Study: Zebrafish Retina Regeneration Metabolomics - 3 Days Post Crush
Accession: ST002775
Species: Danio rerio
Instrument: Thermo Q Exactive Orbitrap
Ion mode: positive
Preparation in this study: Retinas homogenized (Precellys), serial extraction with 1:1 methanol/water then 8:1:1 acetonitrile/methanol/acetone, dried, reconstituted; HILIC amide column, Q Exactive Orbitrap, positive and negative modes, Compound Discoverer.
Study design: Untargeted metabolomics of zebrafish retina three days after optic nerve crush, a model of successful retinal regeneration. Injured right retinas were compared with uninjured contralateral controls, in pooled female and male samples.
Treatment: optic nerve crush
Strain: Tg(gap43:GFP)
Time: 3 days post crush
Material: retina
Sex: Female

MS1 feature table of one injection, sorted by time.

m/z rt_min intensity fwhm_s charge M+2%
163.133 0.29 5.3e5 8 - -
137.107 0.32 2.0e5 20 - -
133.076 0.62 9.2e5 12 - -
536.164 0.64 2.1e5 3 - -
113.060 0.66 3.3e6 7 - -
149.060 0.66 3.2e6 7 - -
266.149 0.66 3.1e6 5 - -
452.321 0.66 2.9e6 3 - -
219.195 0.66 2.8e6 4 - -
279.159 0.66 2.1e6 4 - -
177.054 0.66 1.9e6 3 - -
318.190 0.66 1.8e6 3 - -
81.070 0.66 1.5e6 4 - -
208.071 0.66 1.2e6 5 - -
321.242 0.66 9.8e5 4 - -
301.164 0.66 8.7e5 5 - -
181.122 0.67 3.4e6 4 - -
236.112 0.67 3.0e6 4 - -
103.018 0.67 2.9e6 4 - -
222.112 0.67 2.8e6 4 - -
158.154 0.67 2.8e6 6 - -
229.143 0.67 2.3e6 4 - -
232.096 0.67 1.9e6 5 - -
282.144 0.67 1.6e6 3 - -
211.133 0.67 1.5e6 12 - -
163.075 0.67 1.4e6 9 - -
362.195 0.67 1.3e6 4 - -
121.028 0.67 1.1e6 6 - -
253.179 0.67 9.0e5 7 - -
246.170 0.67 8.5e5 5 - -
192.138 0.67 7.4e5 5 - -
392.254 0.67 6.0e5 5 - -
119.085 0.67 5.6e5 5 - -
153.127 0.67 5.3e5 14 - -
196.097 0.69 3.2e6 5 - -
382.185 0.69 2.6e6 6 - -
134.060 0.69 2.6e6 5 - -
94.065 0.69 2.3e6 6 - -
150.055 0.69 2.2e6 5 - -
75.023 0.69 1.6e6 4 - -
291.253 0.69 1.5e6 5 - -
171.138 0.69 1.3e6 7 - -
165.078 0.69 1.3e6 4 - -
92.050 0.69 1.3e6 6 - -
277.082 0.69 1.2e6 4 - -
308.279 0.69 1.1e6 3 - -
349.294 0.69 1.1e6 4 - -
277.201 0.69 9.9e5 6 - -
305.268 0.69 9.8e5 5 - -
294.227 0.69 7.7e5 5 - -
213.148 0.69 7.6e5 12 - -
247.154 0.69 6.6e5 6 - -
319.226 0.69 5.9e5 10 - -
394.282 0.69 5.4e5 5 - -
118.065 0.69 5.3e5 6 - -
87.729 0.69 5.1e5 6 - -
165.127 0.69 4.8e5 8 - -
135.117 0.69 3.9e5 13 - -
437.193 0.71 3.1e6 4 - -
148.039 0.71 2.7e6 4 - -
281.138 0.71 1.9e6 4 - -
410.347 0.71 1.9e6 3 - -
359.160 0.71 1.8e6 3 - -
135.080 0.71 1.7e6 7 - -
172.169 0.71 1.7e6 5 - -
327.133 0.71 1.7e6 5 - -
279.093 0.71 1.5e6 7 - -
109.101 0.71 9.0e5 15 - -
239.127 0.71 8.4e5 14 - -
424.362 0.71 8.0e5 4 - -
203.063 0.71 7.2e5 4 - -
380.336 0.71 6.8e5 7 - -
165.091 0.71 6.7e5 20 - -
438.378 0.71 6.3e5 5 - -
128.053 0.71 6.2e5 7 - -
311.185 0.71 6.0e5 5 - -
252.123 0.71 5.6e5 8 - -
87.727 0.71 5.5e5 5 - -
255.159 0.71 5.3e5 15 - -
91.055 0.71 4.7e5 10 - -
137.046 0.71 4.6e5 6 - -
260.128 0.71 4.5e5 6 - -
183.138 0.71 4.4e5 10 - -
394.352 0.71 4.3e5 6 - -
107.071 0.73 3.4e6 5 - -
580.290 0.73 3.3e6 4 1 -
164.136 0.73 2.8e6 6 - -
249.133 0.73 2.0e6 3 - -
186.058 0.73 1.9e6 5 - -
454.373 0.73 1.9e6 3 - -
189.048 0.73 1.8e6 5 - -
277.179 0.73 1.7e6 7 - -
258.206 0.73 1.6e6 6 - -
278.138 0.73 1.5e6 5 - -
174.055 0.73 1.2e6 4 - -
468.389 0.73 1.0e6 3 - -
249.105 0.73 9.0e5 5 - -
142.123 0.73 8.5e5 7 - -
295.190 0.73 8.5e5 9 - -
267.159 0.73 7.9e5 8 - -
151.112 0.73 6.1e5 16 - -
208.086 0.73 5.8e5 4 - -
482.404 0.73 5.2e5 7 - -
157.085 0.73 4.3e5 6 - -
397.200 0.73 4.0e5 6 - -
129.091 0.73 3.8e5 7 - -
99.044 0.73 3.4e5 10 - -
183.101 0.74 2.3e6 6 - -
181.059 0.74 2.0e6 4 - -
158.117 0.74 1.5e6 3 - -
228.196 0.74 1.4e6 8 - -
131.107 0.74 8.4e5 7 - -
164.107 0.74 8.1e5 4 - -
137.096 0.74 7.7e5 14 - -
189.102 0.74 7.4e5 5 - -
102.092 0.74 7.1e5 4 - -
99.081 0.74 6.2e5 4 - -
195.138 0.74 6.2e5 12 - -
123.117 0.74 6.1e5 13 - -
101.060 0.74 5.9e5 21 - -
251.164 0.74 5.9e5 10 - -
237.148 0.74 5.7e5 9 - -
171.101 0.74 5.5e5 8 - -
344.243 0.74 4.5e5 4 - -
235.169 0.74 4.3e5 23 - -
309.205 0.74 3.6e5 15 - -
211.169 0.74 3.2e5 7 - -
123.081 0.76 2.8e6 10 - -
270.206 0.76 2.6e6 3 - -
136.105 0.76 2.5e6 4 - -
251.185 0.76 2.1e6 4 - -
169.086 0.76 1.8e6 7 - -
212.113 0.76 1.8e6 3 - -
172.079 0.76 1.5e6 5 - -
230.121 0.76 1.4e6 3 - -
590.425 0.76 1.3e6 3 - -
290.159 0.76 1.2e6 5 - -
155.106 0.76 1.2e6 14 - -
498.399 0.76 1.2e6 4 - -
300.180 0.76 9.6e5 4 - -
218.138 0.76 9.3e5 5 - -
139.075 0.76 7.5e5 16 - -
172.133 0.76 7.5e5 4 - -
556.441 0.76 6.7e5 5 - -
139.112 0.76 6.2e5 8 - -
111.081 0.76 5.8e5 15 - -
295.226 0.76 5.5e5 13 - -
399.213 0.76 5.5e5 7 - -
241.143 0.76 5.3e5 10 - -
227.164 0.76 5.0e5 6 - -
127.075 0.76 5.0e5 9 - -
263.082 0.76 4.9e5 10 - -
213.112 0.76 4.9e5 14 - -
81.070 0.76 4.0e5 13 - -
216.195 0.78 2.8e6 4 - -
256.190 0.78 1.8e6 3 - -
128.107 0.78 1.6e6 5 - -
115.076 0.78 1.3e6 8 - -
210.087 0.78 1.3e6 7 - -
141.091 0.78 1.1e6 8 - -
634.451 0.78 1.1e6 3 - -
391.010 0.78 1.0e6 5 - -
240.195 0.78 9.5e5 4 - -
97.065 0.78 8.6e5 7 - -
121.101 0.78 7.9e5 13 - -
528.410 0.78 7.2e5 3 - -
348.201 0.78 7.0e5 4 - -
304.175 0.78 6.6e5 5 - -
331.247 0.78 5.2e5 6 - -
193.122 0.78 5.2e5 10 - -
327.073 0.78 4.4e5 7 - -
157.085 0.78 4.3e5 9 - -
209.153 0.78 4.2e5 9 - -
195.101 0.78 4.1e5 12 - -
283.154 0.78 4.1e5 8 - -
269.174 0.78 3.9e5 8 - -
257.138 0.78 3.8e5 8 - -
336.201 0.78 3.7e5 5 - -
130.086 0.78 3.5e5 8 - -
249.148 0.78 3.1e5 12 - -
260.149 0.78 2.7e5 5 - -
177.091 0.78 2.1e5 10 - -
140.073 0.80 2.4e6 3 - -
124.046 0.80 1.3e6 6 - -
242.175 0.80 9.8e5 5 - -
179.106 0.80 7.3e5 15 - -
678.477 0.80 6.2e5 5 - -
286.201 0.80 4.3e5 9 - -
196.091 0.80 3.6e5 4 - -
225.111 0.80 3.6e5 9 - -
285.169 0.80 3.6e5 7 - -
315.195 0.80 3.1e5 12 - -
193.143 0.81 2.3e6 6 - -
209.074 0.81 1.9e6 4 - -
182.071 0.81 1.7e6 6 - -
158.063 0.81 1.0e6 4 - -
187.096 0.81 8.3e5 9 - -
201.112 0.81 7.3e5 8 - -
351.216 0.81 5.4e5 6 - -
109.065 0.81 5.3e5 16 - -
253.143 0.81 5.1e5 9 - -
126.036 0.81 4.0e5 6 - -
361.237 0.81 3.4e5 10 - -
334.185 0.81 3.0e5 4 - -
70.995 0.81 2.9e5 6 - -
243.123 0.81 2.3e5 9 - -
197.117 0.83 2.0e6 4 1 -
252.157 0.83 1.7e6 3 - -
165.112 0.83 1.6e6 5 - -
215.127 0.83 1.5e6 4 - -
232.154 0.83 1.3e6 3 - -
237.110 0.83 9.3e5 4 - -
202.089 0.83 8.3e5 6 - -
224.091 0.83 6.1e5 5 - -
335.221 0.83 5.8e5 6 - -
280.119 0.83 5.4e5 3 - -
127.112 0.83 4.9e5 16 - -
151.075 0.83 3.7e5 13 - -
317.211 0.83 3.6e5 9 - -
199.133 0.83 3.6e5 8 - -
273.169 0.83 3.5e5 4 - -
288.253 0.83 3.1e5 8 - -
137.060 0.83 2.6e5 13 - -
306.154 0.83 2.6e5 7 - -
316.075 0.85 2.3e6 4 - -
216.159 0.85 1.7e6 5 - -
238.141 0.85 1.2e6 3 - -
123.064 0.85 8.9e5 5 - -
122.072 0.85 8.6e5 5 - -
195.059 0.85 6.0e5 6 - -
221.153 0.85 5.1e5 10 - -
264.973 0.85 5.0e5 6 - -
88.076 0.85 3.9e5 16 - -
103.076 0.85 3.7e5 14 - -
185.081 0.85 3.2e5 10 - -
148.095 0.85 3.1e5 9 - -
327.216 0.85 3.0e5 6 - -
231.138 0.85 2.8e5 6 - -
68.033 0.85 2.4e5 7 - -
138.052 0.87 1.3e6 4 - -
179.081 0.87 5.8e5 4 - -
140.107 0.87 5.1e5 5 - -
189.074 0.87 4.9e5 6 - -
223.133 0.87 4.2e5 15 - -
107.033 0.87 3.6e5 4 - -
223.154 0.87 3.6e5 5 - -
322.076 0.87 3.1e5 5 - -
191.107 0.87 3.1e5 10 - -
197.081 0.87 3.0e5 4 - -
233.174 0.87 2.5e5 13 - -
257.222 0.87 2.4e5 4 - -
221.074 0.88 2.2e6 7 - -
214.144 0.88 1.7e6 3 - -
200.128 0.88 1.4e6 3 - -
396.274 0.88 1.1e6 4 - -
343.226 0.88 6.6e5 12 - -
401.229 0.88 6.5e5 5 - -
209.117 0.88 4.2e5 13 - -
205.122 0.88 2.9e5 4 - -
117.102 0.88 2.3e5 7 - -
291.134 0.90 1.7e6 5 - -
184.133 0.90 1.6e6 4 - -
155.070 0.90 1.2e6 4 - -
111.044 0.90 9.9e5 4 - -
198.128 0.90 3.0e5 6 - -
90.092 0.90 3.0e5 7 - -
100.112 0.90 2.8e5 9 - -
197.092 0.92 3.3e6 4 - -
107.053 0.92 2.3e6 4 - -
245.138 0.92 2.2e6 3 - -
138.066 0.92 2.0e6 5 - -
227.127 0.92 1.1e6 5 - -
172.097 0.92 6.7e5 4 - -
239.128 0.92 4.9e5 6 - -
212.143 0.92 3.0e5 7 - -
156.102 0.94 2.5e6 4 - -
359.221 0.94 1.7e6 3 1 -
203.132 0.94 1.6e6 7 - -
142.123 0.94 1.6e6 3 - -
132.102 0.94 1.5e6 3 - -
153.091 0.94 1.3e6 20 - -
341.211 0.94 1.3e6 3 - -
288.216 0.94 9.8e5 3 - -
251.046 0.94 9.0e5 4 - -
125.096 0.94 7.4e5 20 - -
107.086 0.94 5.9e5 5 - -
193.122 0.94 5.3e5 7 - -
230.124 0.94 4.0e5 8 - -
116.071 0.94 3.9e5 16 - -
216.123 0.94 3.1e5 5 - -
128.071 0.94 2.2e5 7 - -
175.123 0.94 2.1e5 6 - -
332.331 0.95 3.1e6 4 - -
360.362 0.95 2.5e6 4 - -
242.284 0.95 1.4e6 5 - -
102.128 0.95 1.1e6 5 - -
217.104 0.95 1.0e6 5 - -
142.086 0.95 6.6e5 4 - -
122.099 0.95 4.3e5 6 - -
147.101 0.95 4.0e5 10 - -
131.070 0.95 3.5e5 7 - -
91.055 0.95 2.9e5 5 - -
129.091 0.95 2.6e5 7 - -
878.569 0.97 3.2e6 3 1 -
178.159 0.97 2.2e6 5 1 -
270.315 0.97 1.4e6 4 - -
116.107 0.97 9.0e5 7 - -
148.112 0.97 8.9e5 5 - -
125.107 0.97 8.7e5 8 - -
190.143 0.97 6.2e5 15 - -
156.138 0.97 6.2e5 6 - -
162.128 0.97 5.9e5 5 - -
224.201 0.97 4.3e5 4 - -
304.284 0.97 3.4e5 4 - -
176.143 0.97 3.0e5 6 - -
83.061 0.97 2.8e5 5 - -
141.959 0.97 2.7e5 6 - -
111.092 0.97 2.3e5 4 - -
287.073 0.97 2.0e5 8 - -
214.089 0.97 1.9e5 7 - -
367.165 0.99 3.2e6 4 1 -
334.159 0.99 2.8e6 4 - -
146.980 0.99 2.6e6 8 - -
356.141 0.99 1.7e6 3 - -
279.143 0.99 1.3e6 4 - -
129.053 0.99 1.2e6 5 - -
136.062 0.99 1.1e6 3 - -
328.139 0.99 9.1e5 4 - -
288.289 0.99 7.8e5 9 - -
206.065 0.99 6.3e5 6 - -
173.081 0.99 5.9e5 4 - -
123.964 0.99 3.3e5 4 - -
223.063 0.99 1.8e5 6 - -
476.306 1.00 3.0e6 4 - -
197.094 1.00 8.6e5 7 - -
103.956 1.00 7.8e5 10 - -
105.954 1.00 4.0e5 8 - -
520.332 1.02 1.6e6 5 - -
139.050 1.02 1.2e6 5 - -
296.098 1.02 8.7e5 5 - -
169.033 1.02 6.5e5 4 - -
560.327 1.02 5.6e5 5 - -
104.071 1.02 5.0e5 4 - -
127.050 1.04 1.8e6 5 - -
158.034 1.04 1.7e6 5 - -
309.109 1.04 1.7e6 6 - -
121.040 1.04 8.8e5 4 - -
83.017 1.04 7.2e5 8 - -
301.166 1.04 6.9e5 5 - -
564.358 1.04 6.6e5 7 - -
107.967 1.04 5.7e5 34 - -
460.253 1.04 4.9e5 5 - -
604.353 1.04 4.8e5 8 - -
161.027 1.04 4.1e5 3 - -
303.145 1.06 1.9e6 12 - -
123.079 1.06 8.9e5 5 - -
78.629 1.06 4.1e5 8 - -
330.199 1.06 3.4e5 10 - -
87.723 1.06 3.4e5 13 - -
87.726 1.06 2.9e5 16 - -
648.379 1.06 2.5e5 7 - -
287.138 1.07 1.1e6 9 - -
120.048 1.07 8.2e5 17 - -
349.071 1.07 6.2e5 8 - -
789.539 1.07 4.8e5 6 - -
87.727 1.07 3.1e5 14 - -
349.638 1.07 3.1e5 20 - -
390.098 1.07 3.0e5 7 - -
286.142 1.07 3.0e5 22 - -
79.018 1.09 1.4e6 9 - -
79.025 1.09 1.2e6 13 - -
79.011 1.09 6.2e5 10 - -
608.384 1.09 2.7e5 9 - -
79.041 1.11 1.5e6 6 - -
71.787 1.11 1.1e6 24 - -
78.966 1.11 3.3e5 15 - -
333.299 1.11 2.0e5 18 - -
79.040 1.13 1.7e6 4 - -
287.160 1.13 1.5e6 24 - -
79.018 1.13 1.4e6 10 - -
79.026 1.13 1.3e6 10 - -
79.012 1.13 5.2e5 9 - -
287.168 1.13 4.8e5 20 - -
87.724 1.13 3.9e5 13 - -
290.157 1.13 3.6e5 12 - -
304.148 1.13 2.6e5 15 - -
72.038 1.13 1.9e5 22 - -
79.016 1.14 1.5e6 5 - -
214.121 1.14 9.2e5 24 - -
416.227 1.14 6.3e5 20 1 -
79.062 1.14 3.7e5 12 - -
82.049 1.14 3.0e5 16 - -
287.181 1.14 2.8e5 19 - -
228.232 1.16 6.3e5 12 - -
79.033 1.16 5.5e5 6 - -
287.098 1.16 3.8e5 14 - -
79.003 1.18 1.9e6 4 - -
81.044 1.18 1.4e6 21 - -
79.041 1.18 7.8e5 7 - -
78.982 1.18 3.9e5 13 - -
